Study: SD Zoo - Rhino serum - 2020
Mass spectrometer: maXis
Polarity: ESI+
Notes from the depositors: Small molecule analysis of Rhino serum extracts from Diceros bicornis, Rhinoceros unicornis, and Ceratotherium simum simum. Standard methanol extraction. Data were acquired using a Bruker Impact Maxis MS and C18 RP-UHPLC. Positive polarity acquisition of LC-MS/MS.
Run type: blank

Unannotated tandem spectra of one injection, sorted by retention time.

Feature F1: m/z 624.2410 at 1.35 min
393.9707 3 / 415.9725 2 / 455.9875 2 / 475.9937 3 / 477.9888 5 / 540.0057 12 / 558.0166 4 / 622.0286 100

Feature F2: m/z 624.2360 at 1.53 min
393.9708 3 / 455.9883 2 / 475.9940 2 / 477.9902 5 / 540.0060 11 / 558.0174 4 / 622.0287 100

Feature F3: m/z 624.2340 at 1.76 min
393.9709 3 / 455.9883 2 / 475.9951 3 / 477.9910 5 / 540.0076 12 / 558.0175 4 / 622.0296 100

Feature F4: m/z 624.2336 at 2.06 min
393.9709 3 / 455.9888 2 / 475.9948 3 / 477.9895 5 / 540.0063 12 / 558.0161 4 / 622.0289 100

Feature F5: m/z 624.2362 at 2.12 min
393.9716 3 / 455.9855 2 / 475.9941 3 / 477.9907 5 / 540.0062 12 / 558.0168 5 / 622.0285 100

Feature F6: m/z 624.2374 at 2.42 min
393.9704 3 / 455.9872 3 / 475.9952 3 / 477.9909 5 / 540.0062 13 / 558.0161 5 / 622.0284 100

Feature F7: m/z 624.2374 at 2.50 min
393.9724 3 / 413.9790 2 / 455.9890 3 / 475.9943 3 / 477.9899 5 / 540.0068 14 / 558.0175 4 / 622.0284 100

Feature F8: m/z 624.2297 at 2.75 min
393.9701 2 / 475.9960 2 / 477.9912 4 / 540.0068 11 / 558.0165 4 / 622.0289 100

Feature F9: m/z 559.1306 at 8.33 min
123.0402 7 / 132.9857 4 / 137.0592 5 / 179.0670 4 / 181.0823 8 / 193.0814 5 / 195.1009 7 / 211.0923 4 / 223.0610 9 / 225.0504 5 / 237.1066 7 / 283.0577 4 / 287.0097 6 / 295.1548 3 / 299.0651 9 / 300.0626 5 / 301.0630 4 / 311.1479 3 / 357.0682 8 / 373.1004 4 / 557.4155 3 / 559.1288 100

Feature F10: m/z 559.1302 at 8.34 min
123.0409 6 / 165.0511 3 / 197.0804 7 / 221.1126 3 / 223.0633 12 / 223.0941 5 / 225.0627 9 / 226.0450 4 / 227.0401 4 / 237.1106 9 / 286.0082 3 / 287.0095 3 / 295.1512 3 / 299.0604 6 / 300.0651 7 / 301.0591 7 / 355.0674 4 / 356.0673 3 / 357.0679 10 / 358.0656 5 / 359.0652 3 / 559.1298 100

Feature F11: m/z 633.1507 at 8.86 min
73.0463 6 / 123.0410 12 / 137.0564 7 / 181.0846 12 / 221.1102 7 / 223.0656 9 / 224.0627 8 / 225.0593 4 / 237.1070 6 / 267.1193 8 / 287.0022 6 / 299.0605 6 / 301.0616 5 / 313.1565 4 / 329.1526 5 / 356.0681 8 / 357.0673 11 / 358.0677 7 / 369.1938 6 / 631.3494 5 / 631.4750 4 / 633.1489 100

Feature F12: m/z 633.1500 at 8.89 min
193.0811 3 / 197.0782 2 / 209.0799 3 / 223.0647 6 / 225.0491 3 / 285.0112 3 / 287.0019 4 / 295.1510 3 / 299.0673 2 / 300.0637 2 / 301.0590 2 / 327.1468 2 / 341.1577 2 / 355.0671 4 / 356.0708 7 / 357.0718 13 / 358.0697 4 / 360.0273 3 / 361.0248 3 / 373.0999 3 / 631.3342 3 / 633.1498 100

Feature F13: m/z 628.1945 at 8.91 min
181.0860 6 / 223.0636 55 / 224.0634 11 / 225.0444 18 / 266.9977 15 / 281.0538 18 / 285.0096 40 / 286.0104 12 / 297.0844 12 / 299.0638 40 / 300.0624 12 / 323.1458 8 / 341.0174 10 / 355.0703 100 / 356.0703 33 / 357.0670 17 / 359.0268 22 / 360.0327 7 / 371.1003 23 / 372.0973 8 / 373.0833 7 / 429.0857 10

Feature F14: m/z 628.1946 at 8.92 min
73.0470 7 / 223.0638 63 / 224.0641 13 / 225.0445 20 / 226.0439 6 / 267.0011 14 / 281.0527 17 / 285.0103 48 / 286.0112 7 / 297.0814 11 / 299.0618 51 / 300.0666 13 / 341.0198 9 / 355.0708 100 / 356.0703 40 / 357.0685 22 / 359.0296 30 / 360.0331 9 / 371.0960 14 / 372.1021 7 / 373.0860 7 / 429.0906 9

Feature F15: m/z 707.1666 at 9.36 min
123.0404 3 / 149.0438 2 / 181.0799 3 / 193.0887 2 / 211.0989 2 / 221.1195 3 / 237.1094 3 / 251.0907 2 / 281.0512 2 / 299.0672 5 / 301.0563 2 / 309.1665 2 / 329.1570 4 / 355.0731 3 / 356.0755 2 / 357.0645 5 / 358.0716 2 / 360.0352 2 / 361.0306 5 / 362.0233 2 / 705.3537 2 / 707.1683 100

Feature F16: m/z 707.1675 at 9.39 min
73.0467 1 / 123.0402 3 / 209.0746 2 / 223.0651 3 / 224.0685 2 / 225.0648 2 / 285.0107 2 / 287.0085 2 / 295.1506 2 / 299.0632 3 / 355.0734 5 / 356.0720 3 / 357.0674 6 / 359.0299 3 / 359.0667 2 / 360.0324 2 / 361.0284 2 / 371.1002 2 / 373.0976 2 / 431.0913 2 / 705.3911 2 / 707.1675 100

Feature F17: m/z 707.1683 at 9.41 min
73.0466 2 / 123.0424 2 / 223.0612 4 / 225.0620 2 / 237.1089 2 / 285.0103 2 / 287.0118 2 / 299.0643 4 / 300.0604 3 / 301.0611 2 / 342.0198 2 / 355.0688 7 / 356.0724 5 / 357.0683 8 / 358.0701 2 / 359.0311 6 / 361.0247 3 / 371.0982 2 / 373.1004 2 / 429.0900 2 / 431.0837 3 / 707.1687 100

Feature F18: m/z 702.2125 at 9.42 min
149.0461 8 / 167.0560 9 / 223.0640 45 / 224.0659 11 / 225.0460 24 / 237.1102 10 / 266.9979 12 / 281.0508 14 / 285.0099 34 / 297.0832 16 / 299.0626 44 / 300.0615 9 / 341.0179 9 / 351.1754 9 / 355.0710 100 / 356.0698 37 / 357.0680 30 / 359.0293 45 / 360.0315 20 / 371.0996 18 / 429.0887 25 / 430.0867 15

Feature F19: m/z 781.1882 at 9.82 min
123.0422 4 / 137.0571 3 / 195.0976 2 / 223.0630 4 / 223.0910 2 / 225.0560 2 / 237.1112 2 / 253.1051 2 / 299.0640 5 / 300.0615 2 / 323.1458 2 / 355.0704 9 / 356.0678 8 / 357.0667 9 / 359.0282 2 / 359.0702 2 / 360.0254 2 / 361.0301 5 / 371.1005 3 / 373.1031 3 / 431.0929 2 / 781.1883 100

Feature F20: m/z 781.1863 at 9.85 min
123.0411 3 / 149.0427 2 / 197.0789 2 / 223.0649 5 / 225.0589 2 / 285.0121 4 / 299.0607 3 / 300.0615 2 / 301.0613 4 / 311.1507 2 / 355.0705 11 / 356.0707 5 / 357.0672 10 / 358.0650 3 / 359.0275 5 / 360.0305 4 / 361.0281 3 / 371.1002 3 / 372.1017 3 / 373.1003 3 / 431.0876 3 / 781.1871 100

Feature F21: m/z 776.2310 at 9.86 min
73.0463 7 / 223.0635 30 / 224.0633 8 / 225.0450 11 / 281.0517 20 / 285.0132 17 / 297.0814 12 / 299.0616 39 / 300.0626 11 / 341.0166 17 / 355.0700 100 / 356.0712 37 / 357.0681 21 / 359.0272 34 / 360.0279 13 / 361.0286 7 / 371.0987 31 / 372.1032 11 / 373.0932 8 / 429.0897 27 / 430.0862 10 / 445.1208 7

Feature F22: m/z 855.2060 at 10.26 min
123.0427 3 / 181.0844 3 / 223.0643 6 / 225.0610 5 / 253.1044 3 / 285.0078 6 / 299.0608 5 / 300.0610 5 / 355.0710 21 / 356.0709 12 / 357.0677 13 / 358.0720 4 / 359.0272 6 / 360.0342 4 / 361.0288 5 / 371.1031 8 / 372.0993 6 / 373.0995 6 / 429.0925 3 / 430.0891 4 / 431.0880 3 / 855.2065 100

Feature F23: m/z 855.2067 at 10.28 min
123.0426 10 / 223.0648 6 / 255.1218 5 / 285.0127 8 / 287.0071 5 / 295.1540 7 / 297.0840 4 / 299.0619 6 / 300.0622 4 / 301.0594 7 / 311.1468 6 / 355.0696 22 / 356.0710 16 / 357.0667 15 / 358.0652 8 / 359.0281 5 / 360.0286 6 / 361.0277 9 / 371.1008 7 / 373.1039 5 / 431.0877 5 / 855.2061 100

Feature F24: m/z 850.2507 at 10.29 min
123.0423 11 / 149.0454 9 / 167.0563 16 / 197.0789 12 / 209.0783 10 / 223.0624 20 / 224.0662 12 / 239.0913 10 / 281.0507 19 / 285.0080 11 / 297.0831 12 / 299.0610 38 / 355.0712 100 / 356.0716 36 / 357.0687 31 / 359.0296 36 / 360.0324 13 / 371.1028 41 / 373.0988 11 / 429.0897 24 / 430.0938 11 / 445.1204 20

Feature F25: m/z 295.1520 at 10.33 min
90.9754 4 / 123.0413 27 / 123.0790 6 / 124.0912 4 / 137.0560 7 / 163.0744 5 / 179.0677 82 / 180.0704 7 / 181.0812 10 / 191.1003 3 / 195.1019 23 / 196.1013 4 / 203.1031 4 / 221.1138 6 / 235.0917 21 / 235.1281 6 / 237.1092 100 / 238.1140 16 / 293.1340 16 / 293.1702 8 / 295.1519 24

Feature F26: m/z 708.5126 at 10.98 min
123.0420 10 / 137.0557 10 / 179.0670 7 / 197.0797 12 / 221.1136 9 / 223.0939 10 / 237.1096 8 / 255.1211 10 / 295.1514 9 / 369.1894 8 / 439.2022 12 / 440.2053 7 / 495.2680 83 / 496.2680 39 / 551.2720 7 / 551.3301 100 / 552.3295 41 / 607.3931 97 / 608.3969 39 / 609.3926 7 / 663.4525 84 / 664.4547 31

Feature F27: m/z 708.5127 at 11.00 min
123.0407 5 / 181.0825 5 / 193.0817 5 / 197.0766 4 / 237.1103 7 / 295.1528 5 / 351.1750 5 / 353.1920 5 / 439.2040 14 / 440.2037 6 / 495.2674 72 / 496.2692 27 / 497.2732 5 / 551.3293 100 / 552.3306 35 / 553.3312 6 / 607.3912 95 / 608.3946 42 / 609.3956 12 / 663.4536 84 / 664.4599 29 / 665.4579 12

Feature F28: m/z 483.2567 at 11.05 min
123.0412 58 / 137.0570 22 / 179.0682 35 / 181.0833 70 / 193.0832 25 / 195.0991 42 / 197.0785 25 / 209.0796 36 / 209.1143 19 / 223.0941 33 / 235.1303 31 / 237.1106 100 / 251.1230 23 / 293.1369 20 / 295.1497 52 / 309.1287 16 / 351.1794 20 / 353.1904 18 / 367.1739 17 / 481.2468 31 / 481.2715 37 / 483.2573 34

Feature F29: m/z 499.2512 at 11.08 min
121.0627 19 / 123.0415 75 / 137.0577 20 / 179.0679 34 / 181.0842 70 / 193.0842 36 / 195.0992 38 / 197.0770 28 / 209.0778 30 / 223.0925 27 / 235.1306 35 / 237.1113 100 / 251.1263 39 / 253.1028 24 / 253.1402 22 / 267.1189 20 / 279.1186 21 / 295.1507 32 / 309.1659 20 / 311.1446 29 / 325.1615 32 / 497.2708 27

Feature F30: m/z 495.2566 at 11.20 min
123.0417 37 / 177.0871 14 / 179.0680 29 / 181.0838 36 / 193.0826 31 / 195.1022 20 / 197.0780 28 / 209.0773 34 / 223.0925 19 / 235.1320 14 / 237.1095 100 / 251.0892 16 / 251.1284 17 / 253.1049 15 / 267.1190 19 / 295.1510 21 / 309.1668 17 / 323.1522 14 / 367.1698 13 / 493.2378 22 / 493.3050 14 / 495.2517 36

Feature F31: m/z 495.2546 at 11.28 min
123.0409 51 / 137.0580 23 / 158.9638 31 / 179.0684 45 / 181.0823 47 / 193.0839 39 / 195.0999 26 / 197.0776 18 / 209.0764 32 / 221.1149 20 / 223.0928 19 / 226.9509 20 / 235.1302 26 / 237.1104 100 / 251.1276 35 / 267.1209 22 / 295.1556 40 / 309.1634 19 / 323.1426 18 / 493.2415 34 / 493.3178 18 / 495.2530 22

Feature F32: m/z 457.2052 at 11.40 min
123.0421 100 / 137.0563 23 / 165.0517 20 / 179.0654 24 / 179.1032 16 / 181.0849 38 / 193.0823 32 / 197.0808 36 / 209.0786 44 / 211.0943 19 / 221.1166 18 / 223.0954 20 / 225.1079 16 / 237.1108 57 / 239.0874 16 / 251.1317 17 / 267.1185 29 / 269.1341 24 / 295.1519 24 / 323.1465 24 / 455.2194 35 / 455.2908 17

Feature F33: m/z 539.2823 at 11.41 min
123.0416 13 / 137.0581 6 / 179.0686 5 / 181.0844 11 / 193.0837 10 / 195.0984 12 / 197.0800 5 / 209.0798 7 / 235.1311 6 / 237.1107 17 / 251.1262 6 / 281.2970 18 / 282.2804 100 / 283.2813 20 / 293.1363 5 / 295.1502 11 / 299.3052 22 / 351.1763 6 / 409.2232 5 / 537.2573 9 / 537.3000 10 / 539.2881 9

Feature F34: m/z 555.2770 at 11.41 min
123.0416 77 / 137.0569 39 / 179.0687 36 / 181.0838 47 / 193.0816 26 / 195.0977 51 / 197.0772 41 / 209.0757 36 / 221.1150 22 / 223.0955 28 / 235.1300 30 / 237.1114 100 / 251.1249 27 / 253.1049 21 / 267.1198 22 / 295.1512 50 / 307.1533 21 / 311.1468 34 / 325.1654 22 / 552.6375 27 / 553.2913 40 / 555.2741 23

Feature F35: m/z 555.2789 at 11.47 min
123.0419 96 / 137.0559 55 / 158.9640 42 / 177.0878 38 / 179.0678 35 / 181.0856 62 / 193.0838 49 / 195.0989 73 / 197.0781 51 / 209.0775 49 / 223.0932 42 / 226.9523 34 / 235.1318 42 / 237.1112 100 / 251.1203 30 / 255.1220 38 / 267.1225 35 / 269.1387 29 / 295.1524 69 / 311.1458 42 / 553.2943 59 / 555.2859 44

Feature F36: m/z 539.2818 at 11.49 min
123.0419 46 / 163.0716 13 / 177.0904 17 / 179.0687 23 / 181.0833 21 / 193.0851 20 / 195.1007 31 / 209.0798 18 / 223.0963 15 / 237.1116 38 / 251.1259 20 / 267.1216 14 / 277.1420 20 / 281.2938 28 / 282.2792 100 / 283.2832 31 / 293.1401 15 / 295.1522 38 / 299.3089 18 / 351.1796 21 / 537.2677 18 / 537.3036 19

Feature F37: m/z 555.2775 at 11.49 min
123.0418 100 / 137.0574 25 / 177.0886 22 / 179.0686 22 / 181.0848 30 / 193.0841 23 / 195.0978 32 / 197.0754 33 / 209.0794 30 / 211.0942 19 / 235.1310 23 / 237.1107 76 / 251.1258 32 / 253.1381 19 / 267.1214 22 / 269.1356 19 / 293.1382 19 / 295.1529 25 / 311.1503 22 / 351.1763 23 / 552.6358 24 / 553.3000 23

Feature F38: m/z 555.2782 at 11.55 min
123.0411 100 / 137.0575 41 / 158.9642 43 / 177.0894 34 / 179.0663 35 / 181.0834 85 / 193.0840 27 / 195.0998 61 / 197.0800 40 / 209.0780 41 / 211.0923 29 / 237.1100 92 / 251.1259 39 / 253.1031 28 / 255.1214 31 / 267.1212 32 / 295.1511 73 / 309.1708 35 / 311.1463 49 / 369.1884 36 / 552.6302 42 / 553.2935 48

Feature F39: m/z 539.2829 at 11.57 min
123.0415 52 / 137.0579 24 / 177.0893 16 / 179.0700 20 / 181.0851 38 / 193.0846 23 / 195.1003 41 / 197.0791 19 / 209.0793 18 / 223.0941 19 / 235.1306 24 / 237.1095 33 / 281.2970 15 / 282.2798 100 / 283.2807 15 / 293.1392 16 / 295.1535 59 / 307.1507 17 / 351.1783 18 / 537.2644 32 / 537.2997 24 / 539.2863 25

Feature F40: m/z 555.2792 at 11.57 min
123.0411 84 / 137.0585 31 / 177.0903 30 / 181.0834 61 / 193.0838 32 / 195.0987 45 / 197.0786 38 / 209.0788 34 / 211.0937 30 / 216.9216 29 / 223.0943 35 / 237.1108 100 / 251.1276 67 / 253.1010 29 / 295.1512 50 / 309.1299 32 / 309.1700 39 / 311.1468 52 / 365.1940 35 / 551.6297 34 / 552.6343 56 / 553.2748 35

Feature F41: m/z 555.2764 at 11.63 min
123.0414 100 / 137.0578 35 / 158.9639 50 / 165.0535 43 / 179.0675 49 / 179.1056 27 / 181.0835 43 / 193.0837 47 / 195.1004 45 / 197.0783 28 / 209.0789 48 / 223.0935 39 / 226.9528 35 / 235.1305 32 / 237.1100 75 / 239.1250 25 / 251.1234 42 / 253.1410 30 / 295.1523 39 / 311.1430 33 / 552.6378 46 / 553.3000 36

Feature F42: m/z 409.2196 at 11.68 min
123.0420 33 / 177.0891 19 / 179.0686 65 / 179.1050 19 / 181.0832 22 / 193.0853 22 / 195.1004 28 / 209.0769 18 / 221.1178 17 / 223.0956 37 / 235.1319 12 / 237.1109 100 / 238.1138 14 / 251.1256 13 / 291.1565 14 / 293.1369 12 / 295.1492 16 / 349.1634 20 / 349.2006 19 / 351.1774 35 / 407.2015 21 / 409.2218 36

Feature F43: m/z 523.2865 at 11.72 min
123.0414 75 / 137.0577 30 / 177.0861 33 / 181.0842 72 / 193.0832 45 / 195.1009 50 / 209.0792 47 / 223.0948 57 / 235.1309 76 / 237.1097 100 / 251.1260 45 / 277.1404 34 / 279.1210 38 / 281.1329 28 / 293.1365 36 / 295.1525 81 / 307.1565 30 / 351.1834 59 / 353.1938 50 / 521.2336 29 / 521.2972 42 / 523.2826 56

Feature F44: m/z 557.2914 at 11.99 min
90.9754 24 / 123.0417 57 / 137.0556 24 / 158.9645 46 / 179.0686 42 / 181.0840 59 / 195.1007 41 / 211.0949 25 / 216.9231 26 / 223.0956 30 / 226.9514 39 / 235.1297 29 / 237.1102 100 / 239.1241 26 / 251.1278 32 / 253.1008 25 / 255.1204 25 / 295.1518 47 / 311.1464 26 / 425.2118 25 / 555.2791 28 / 555.3143 26

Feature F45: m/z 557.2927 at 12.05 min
123.0411 82 / 177.0903 39 / 179.0684 45 / 179.1044 39 / 181.0835 81 / 193.0856 39 / 195.0981 57 / 197.0780 48 / 209.0789 34 / 216.9196 33 / 226.9515 63 / 235.1311 31 / 237.1095 100 / 251.1267 34 / 253.1425 45 / 255.1202 34 / 295.1510 95 / 309.1312 33 / 311.1466 34 / 353.1881 46 / 555.3152 73 / 557.2908 52
